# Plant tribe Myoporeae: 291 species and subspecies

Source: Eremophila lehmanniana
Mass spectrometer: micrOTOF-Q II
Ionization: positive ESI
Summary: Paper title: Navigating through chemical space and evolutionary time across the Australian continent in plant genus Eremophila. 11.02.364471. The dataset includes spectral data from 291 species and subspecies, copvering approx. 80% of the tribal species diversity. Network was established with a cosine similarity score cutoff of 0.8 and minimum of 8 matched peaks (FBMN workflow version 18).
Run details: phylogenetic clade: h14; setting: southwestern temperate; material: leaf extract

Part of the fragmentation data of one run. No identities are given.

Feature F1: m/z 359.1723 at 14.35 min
91.054:14
93.070:100
94.074:5
95.048:7
95.086:5
109.101:5
121.065:14
122.063:5
159.075:4
161.094:8
171.080:8
173.058:5
187.071:9
189.091:10
191.067:5
193.085:10
199.104:4
205.084:16
207.101:27
208.101:5
213.093:5
217.084:10
217.130:7
225.147:5
229.112:5
231.105:10
232.098:6
233.111:4
241.121:6
243.099:7
245.114:16
253.121:5
255.137:4
271.131:6
271.165:8
299.167:7

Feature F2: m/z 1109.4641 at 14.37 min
163.039:17
357.210:4
375.215:6
537.245:18
538.249:4
555.254:100
556.257:35
557.255:8

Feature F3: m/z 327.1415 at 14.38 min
69.070:28
83.013:37
83.084:10
95.085:17
109.100:13
187.072:10
199.077:7
200.075:7
203.071:10
213.087:6
215.074:6
217.084:9
225.091:13
227.073:29
229.089:10
230.054:11
231.065:100
232.068:11
240.107:7
241.083:26
243.096:17
244.073:7
245.080:42
253.085:13
253.160:6
255.102:7
255.140:8
257.081:19
259.089:12
267.138:16
268.138:8
271.098:33
272.099:9
281.150:12
309.158:18
311.162:24

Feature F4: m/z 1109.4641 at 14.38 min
163.039:16
375.215:5
537.248:20
538.249:5
555.257:100
556.260:33
557.260:6

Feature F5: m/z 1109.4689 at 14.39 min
163.040:16
537.247:20
538.252:6
555.257:100
556.259:32
557.263:6

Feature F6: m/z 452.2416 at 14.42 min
159.077:7
187.073:6
187.107:5
189.085:7
205.086:36
206.089:8
215.107:9
227.142:14
227.190:8
229.118:11
231.104:8
239.132:9
241.125:14
241.150:16
242.134:5
243.130:10
255.172:13
256.138:5
269.191:5
271.064:6
279.168:13
280.169:8
287.154:6
297.186:100
298.185:47
315.193:45
316.193:7
333.200:8
357.201:94
358.208:26
358.322:6
375.214:37
376.210:16
417.223:25
419.231:5
435.222:8

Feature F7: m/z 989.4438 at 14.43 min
163.038:49
357.198:10
375.217:8
537.254:30
537.431:6
538.254:11
555.254:100
556.263:41
557.255:7
557.319:4

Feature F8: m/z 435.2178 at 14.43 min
95.086:8
161.095:5
171.082:5
185.097:5
189.091:11
191.072:9
199.111:5
203.071:5
205.086:46
206.090:6
213.128:7
215.106:10
227.142:24
229.122:13
231.100:10
241.125:19
242.126:6
243.133:7
255.174:14
259.133:6
269.192:10
279.173:11
297.185:100
298.185:17
315.194:28
316.194:8
357.205:36
358.208:10
375.214:19
376.224:5

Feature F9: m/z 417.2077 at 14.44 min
69.069:7
95.089:9
159.078:20
161.094:21
171.080:20
185.095:20
187.076:19
187.110:9
189.089:24
191.068:11
199.109:16
205.084:100
206.083:15
213.121:21
215.101:16
219.102:8
227.101:14
227.140:38
228.145:8
229.121:16
231.098:12
241.124:34
241.156:21
243.137:11
245.110:10
255.138:18
255.172:26
269.186:15
270.198:9
297.180:47
298.186:23
315.194:30
316.186:13
333.206:9
357.211:14
375.215:8

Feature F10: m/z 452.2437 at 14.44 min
95.085:7
189.091:11
191.067:8
199.110:5
205.085:30
206.087:7
215.103:8
227.142:18
228.144:4
229.119:11
231.100:7
241.124:10
241.156:11
243.135:8
255.174:15
269.188:8
271.211:4
279.170:7
297.183:100
298.190:22
315.194:37
316.193:16
357.206:61
358.207:23
375.215:54
376.218:10
417.223:17
418.232:5
435.246:6

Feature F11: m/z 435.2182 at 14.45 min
95.085:8
185.093:5
187.075:5
187.111:5
189.091:14
191.068:8
199.112:5
203.071:4
205.085:47
206.089:6
213.126:7
215.106:9
227.141:21
229.121:10
231.100:11
241.121:18
241.151:15
243.135:8
255.170:13
269.192:9
279.173:7
297.183:100
298.185:19
315.194:33
316.198:6
357.205:40
358.208:8
375.215:21
376.220:6

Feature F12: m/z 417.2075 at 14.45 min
95.084:22
157.064:10
159.078:18
161.095:43
171.079:19
175.113:9
185.096:23
187.076:27
189.088:38
191.071:12
199.112:17
201.125:16
205.085:100
206.091:24
213.125:33
215.105:21
217.086:10
227.106:25
227.144:51
228.146:12
229.121:20
231.104:13
241.126:48
242.126:14
243.136:18
255.138:27
255.171:13
269.184:11
279.178:12
297.184:73
298.188:25
315.196:40
316.193:11
357.209:19
358.204:11
375.218:12

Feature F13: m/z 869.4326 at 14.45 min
357.204:6
375.217:4
417.225:100
418.230:23
435.236:55
436.239:15

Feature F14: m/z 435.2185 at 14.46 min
95.085:9
161.096:6
171.078:4
187.076:5
189.091:17
191.071:11
199.111:6
201.090:5
203.067:5
205.085:56
206.088:7
213.124:8
215.108:9
227.141:25
228.146:5
229.120:15
231.101:11
241.125:21
243.136:8
245.114:5
255.169:13
259.129:5
269.192:8
279.174:11
297.183:100
298.187:25
315.193:35
316.199:7
357.206:40
358.208:10
375.215:21
376.221:5

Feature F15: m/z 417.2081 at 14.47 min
69.070:11
95.086:20
157.068:11
159.080:19
161.096:30
171.080:19
185.095:22
187.073:22
187.113:11
189.090:31
191.069:26
199.109:16
200.111:9
201.092:10
203.071:11
205.086:99
206.089:13
213.127:26
215.107:27
219.097:11
227.141:50
228.143:11
229.120:22
231.103:24
241.124:31
243.138:17
245.118:10
255.138:18
255.169:19
269.192:19
279.172:21
297.183:100
298.190:22
315.195:33
357.205:15
375.219:11

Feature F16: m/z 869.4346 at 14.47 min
357.204:6
417.225:100
418.228:24
435.236:57
436.237:12

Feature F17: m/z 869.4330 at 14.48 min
357.203:6
417.226:100
418.229:23
435.236:54
436.239:13

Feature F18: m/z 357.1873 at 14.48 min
67.051:8
81.067:9
83.049:10
91.052:16
93.071:100
95.083:11
121.064:23
143.090:10
157.066:13
159.077:20
161.094:25
171.085:15
177.091:9
185.098:12
187.069:13
187.109:12
189.096:23
199.111:12
203.069:8
205.083:31
207.102:50
213.097:8
214.134:9
217.084:18
217.125:15
227.145:18
229.122:14
231.100:33
241.123:10
243.108:15
245.116:15
271.129:22
271.163:10
297.186:22
298.182:9
299.162:25

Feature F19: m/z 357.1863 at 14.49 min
69.071:7
91.054:18
93.070:100
95.051:9
95.085:15
121.064:15
157.065:10
159.082:26
161.098:14
162.096:8
171.080:18
185.093:18
187.071:18
187.109:7
189.088:23
199.074:8
199.109:17
205.085:27
207.105:34
217.095:9
227.142:18
228.148:8
229.125:11
231.100:34
232.102:7
241.122:10
241.164:10
243.135:8
245.117:25
253.152:8
255.188:7
269.115:7
271.132:14
279.172:7
297.183:23
299.163:12

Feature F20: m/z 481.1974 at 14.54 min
109.099:6
163.039:100
164.039:12
173.060:5
193.082:7
217.086:8
218.119:5
231.106:7
283.163:5
301.180:26
302.173:6
319.188:7

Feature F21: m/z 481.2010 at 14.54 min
83.083:6
109.100:11
131.049:6
163.039:100
164.038:8
181.052:13
193.086:12
217.084:6
231.101:11
273.177:4
301.184:33
302.176:6
319.184:8

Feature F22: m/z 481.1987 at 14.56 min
89.035:4
109.099:9
131.048:6
135.040:4
163.038:100
164.039:11
164.079:5
181.044:5
193.083:7
217.083:10
231.107:11
246.122:5
283.171:6
301.177:33
302.180:8
319.198:8

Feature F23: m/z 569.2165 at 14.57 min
147.051:9
163.040:100
164.038:13
207.139:5
357.198:14
413.228:6

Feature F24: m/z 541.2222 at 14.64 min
163.038:100
164.042:9
301.176:12
481.223:11

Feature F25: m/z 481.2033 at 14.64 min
109.101:5
163.039:100
164.042:13
181.046:7
193.088:6
217.086:8
231.099:7
301.181:25
302.181:7
319.188:6

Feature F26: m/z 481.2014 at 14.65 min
109.100:6
163.039:100
164.042:10
181.049:7
193.086:8
217.086:6
231.104:7
301.179:29
302.183:6
319.188:6

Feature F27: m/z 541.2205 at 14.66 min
163.039:100
164.040:13
301.178:11
481.220:10
482.228:4

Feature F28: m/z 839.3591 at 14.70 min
359.184:63
360.186:18
479.205:5
481.220:100
482.227:28

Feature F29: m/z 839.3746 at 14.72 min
359.184:70
360.188:19
481.223:100
482.223:27
483.235:5

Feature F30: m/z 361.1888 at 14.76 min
67.055:5
77.038:4
81.070:4
91.054:9
93.070:100
94.074:14
95.050:5
95.085:7
109.102:10
121.065:12
159.079:6
187.077:6
189.090:13
193.084:10
205.087:12
206.091:4
207.101:33
208.105:10
217.086:12
218.089:4
231.101:15
232.106:6
243.102:5
245.118:15
246.123:5
271.130:8
272.134:5
299.166:6
301.173:5
359.186:6

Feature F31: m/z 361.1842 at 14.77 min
67.054:12
77.039:5
81.070:9
91.054:11
93.070:100
94.073:15
95.049:6
95.085:8
109.102:26
121.065:14
159.082:11
161.094:5
173.061:5
175.075:6
187.076:5
189.088:10
191.071:7
193.084:28
194.088:4
205.084:13
207.100:34
208.102:10
217.084:18
217.114:11
218.088:6
219.100:5
227.110:6
231.101:19
232.108:8
243.101:7
245.117:16
271.132:11
271.165:6
299.164:6
301.177:10
359.186:5

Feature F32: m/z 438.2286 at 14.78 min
67.052:5
81.067:5
105.034:6
109.099:11
193.084:21
203.069:8
217.083:5
217.111:5
221.077:7
231.097:8
235.093:8
283.171:7
283.203:7
301.185:12
302.194:5
317.215:5
319.196:7
327.153:6
331.185:5
359.198:10
360.193:5
361.200:100
362.201:20

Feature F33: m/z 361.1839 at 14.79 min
67.054:38
69.070:8
81.069:12
93.069:100
94.073:17
95.048:8
95.084:10
109.101:84
110.104:8
121.064:19
159.079:12
173.061:7
175.074:21
187.074:11
189.091:18
191.068:15
193.085:90
194.087:9
199.074:8
199.106:12
203.069:8
203.103:13
205.089:16
207.101:27
208.106:9
215.104:7
217.084:40
218.090:13
219.095:9
227.104:12
231.100:40
232.102:10
245.116:22
271.131:8
283.165:7
301.178:27

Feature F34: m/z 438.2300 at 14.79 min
109.102:12
193.087:15
301.181:15
302.176:4
361.200:100
362.206:16
363.203:5

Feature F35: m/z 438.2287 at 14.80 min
67.053:5
109.101:12
193.086:18
194.090:4
217.082:7
231.105:6
301.177:16
302.171:4
361.200:100
362.204:26

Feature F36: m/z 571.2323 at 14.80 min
87.018:6
121.028:100
122.030:6
131.057:7
163.038:66
163.101:6
164.059:9
181.047:30
203.075:11
204.063:11
207.062:9
221.082:36
222.091:10
248.090:8
257.111:7
257.151:5
282.021:6
295.159:7
313.175:40
314.180:6
331.191:24
332.191:13
373.198:22
374.198:7
391.211:13
453.286:6
492.208:6
493.217:23
493.283:14
494.204:11
553.236:17
554.238:7

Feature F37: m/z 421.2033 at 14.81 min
109.101:31
193.084:42
194.089:6
217.085:19
219.101:5
231.100:15
245.115:6
283.161:7
301.179:34
302.177:6
361.200:100
362.204:23

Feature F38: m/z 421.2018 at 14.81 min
67.054:5
109.100:33
193.086:42
194.094:5
217.083:13
218.084:4
219.097:5
227.110:5
231.099:13
245.118:5
283.169:6
301.179:32
302.181:5
361.201:100
362.206:28
363.204:5

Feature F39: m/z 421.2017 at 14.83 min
67.054:4
109.100:27
175.071:4
191.072:5
193.085:33
194.089:5
205.085:7
217.086:13
219.097:4
227.101:5
231.100:11
245.121:5
301.181:26
302.184:6
361.200:100
362.203:27
363.213:4

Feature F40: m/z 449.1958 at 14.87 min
95.088:11
96.085:8
109.101:10
161.094:5
187.036:6
189.049:6
203.068:6
203.102:5
215.065:10
215.104:8
219.058:8
227.105:7
229.085:9
231.067:11
231.110:5
232.075:6
233.078:15
242.070:6
247.098:6
248.084:5
249.108:6
255.111:11
259.095:7
269.111:9
273.113:12
281.184:5
285.180:9
293.158:10
311.163:100
312.163:21
329.173:40
330.180:9
371.188:50
372.191:19
373.199:6
389.204:15
